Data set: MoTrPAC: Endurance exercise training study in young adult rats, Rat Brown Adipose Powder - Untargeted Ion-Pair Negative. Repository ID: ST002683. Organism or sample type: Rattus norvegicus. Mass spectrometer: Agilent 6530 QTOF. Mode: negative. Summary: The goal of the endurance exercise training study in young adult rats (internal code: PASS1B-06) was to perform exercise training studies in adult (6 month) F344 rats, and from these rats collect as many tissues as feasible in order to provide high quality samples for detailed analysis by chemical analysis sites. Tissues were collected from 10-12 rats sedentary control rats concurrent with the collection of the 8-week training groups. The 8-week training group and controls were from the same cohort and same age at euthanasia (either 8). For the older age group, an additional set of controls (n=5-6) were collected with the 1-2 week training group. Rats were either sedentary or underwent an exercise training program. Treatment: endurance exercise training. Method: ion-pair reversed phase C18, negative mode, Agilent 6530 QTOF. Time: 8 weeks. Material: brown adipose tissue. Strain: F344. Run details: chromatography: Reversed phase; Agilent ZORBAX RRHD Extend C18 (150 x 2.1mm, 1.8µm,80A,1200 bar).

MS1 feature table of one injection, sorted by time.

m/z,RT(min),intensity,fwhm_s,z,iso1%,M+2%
593.371,14.93,3.4e3,6,-,-,-
496.143,14.93,3.4e3,10,-,-,-
509.323,14.93,3.1e3,5,-,-,-
779.212,14.93,2.9e3,10,-,-,-
552.273,14.93,2.7e3,4,-,-,-
944.942,14.93,2.6e3,6,-,-,-
507.352,14.93,2.5e3,4,-,-,-
977.494,14.93,2.3e3,6,-,-,-
972.372,14.95,1.0e4,5,1,56,19
714.297,14.95,8.3e3,6,1,31,-
1026.323,14.95,5.8e3,6,1,51,-
740.256,14.95,5.7e3,4,-,-,-
557.296,14.95,4.8e3,8,-,-,-
833.496,14.95,4.6e3,4,-,-,-
706.284,14.95,4.4e3,4,-,-,-
1002.322,14.95,4.2e3,6,1,44,-
825.235,14.95,3.3e3,4,-,-,-
1010.610,14.95,2.5e3,4,1,60,-
528.275,14.97,1.2e4,7,1,26,-
482.349,14.97,1.0e4,6,1,43,-
205.084,14.97,6.6e3,5,-,-,-
485.324,14.97,6.2e3,6,1,31,-
161.093,14.97,5.3e3,6,-,-,-
986.609,14.97,5.2e3,5,1,51,-
953.494,14.97,5.0e3,4,1,47,20
755.211,14.97,4.9e3,5,-,-,-
411.242,14.97,3.2e3,5,-,-,-
1198.610,14.97,2.7e3,7,-,-,-
1172.649,14.97,2.5e3,4,-,-,-
422.327,14.97,2.5e3,5,-,-,-
378.242,14.97,2.4e3,5,-,-,-
775.276,14.98,1.1e4,5,1,42,-
860.253,14.98,1.0e4,5,1,39,10
1091.649,14.98,9.7e3,4,1,62,-
687.325,14.98,8.8e3,5,1,34,-
684.350,14.98,7.4e3,5,1,39,-
670.234,14.98,7.3e3,5,1,42,-
1114.625,14.98,6.7e3,5,-,-,-
1128.589,14.98,5.2e3,5,1,52,-
945.233,14.98,5.1e3,5,1,34,-
1113.633,14.98,3.9e3,5,-,-,-
446.288,14.98,3.1e3,5,-,-,-
854.500,14.98,3.1e3,4,-,-,-
1030.208,14.98,2.7e3,8,1,50,-
544.301,15.00,5.7e3,4,-,-,-
741.248,15.00,4.6e3,6,1,34,-
653.293,15.00,4.4e3,5,-,-,-
1104.589,15.00,4.4e3,6,-,-,-
1086.641,15.00,2.2e3,3,-,-,-
557.362,15.02,9.7e3,6,1,37,-
1090.622,15.02,8.8e3,4,-,-,-
655.421,15.02,8.5e3,6,1,52,-
1052.336,15.02,6.7e3,9,1,67,22
1121.679,15.02,4.5e3,4,1,70,-
620.357,15.02,3.8e3,5,-,-,-
1175.603,15.02,3.8e3,4,-,-,-
399.251,15.02,2.4e3,4,-,-,-
504.309,15.03,8.3e3,5,-,-,-
1080.590,15.03,6.5e3,5,1,50,-
564.334,15.03,6.1e3,4,-,-,-
646.233,15.03,4.7e3,7,-,-,-
1165.566,15.03,3.1e3,5,1,59,-
1062.637,15.03,3.0e3,4,1,91,-
745.327,15.03,2.7e3,6,-,-,-
830.501,15.05,5.7e3,6,1,40,-
816.485,15.05,3.2e3,6,1,43,-
837.431,15.05,2.8e3,6,1,63,-
748.303,15.05,2.8e3,6,-,-,-
758.423,15.05,2.7e3,4,1,52,-
356.205,15.05,2.7e3,4,-,-,-
533.289,15.05,2.5e3,5,-,-,-
1182.655,15.05,2.5e3,5,1,68,-
603.404,15.07,1.1e4,12,1,44,-
858.531,15.07,8.0e3,6,1,55,21
447.215,15.07,5.5e3,5,-,-,-
349.205,15.07,4.1e3,5,-,-,-
496.266,15.07,4.1e3,4,-,-,-
1091.184,15.07,4.0e3,6,1,47,-
943.510,15.07,3.3e3,5,1,46,-
519.365,15.07,2.7e3,4,-,-,-
353.224,15.07,2.5e3,6,-,-,-
253.217,15.07,2.2e3,10,-,-,-
424.178,15.08,1.1e4,11,1,21,-
1006.208,15.08,8.1e3,6,1,29,-
251.202,15.08,7.5e3,4,-,-,-
961.482,15.08,7.0e3,5,1,55,25
433.236,15.08,5.8e3,5,1,23,-
63.993,15.08,4.4e3,8,-,-,-
1116.636,15.08,3.3e3,4,1,63,-
671.350,15.08,3.2e3,6,-,-,-
496.232,15.08,3.2e3,7,-,-,-
1176.162,15.08,2.6e3,6,-,-,-
933.452,15.08,2.6e3,4,-,-,-
497.259,15.08,2.6e3,5,-,-,-
808.598,15.10,9.0e3,15,1,73,43
681.297,15.10,7.8e3,5,-,-,-
1050.319,15.10,6.1e3,6,1,47,-
947.466,15.10,6.1e3,4,1,55,-
767.259,15.10,5.7e3,4,1,34,-
671.267,15.10,5.4e3,5,1,50,-
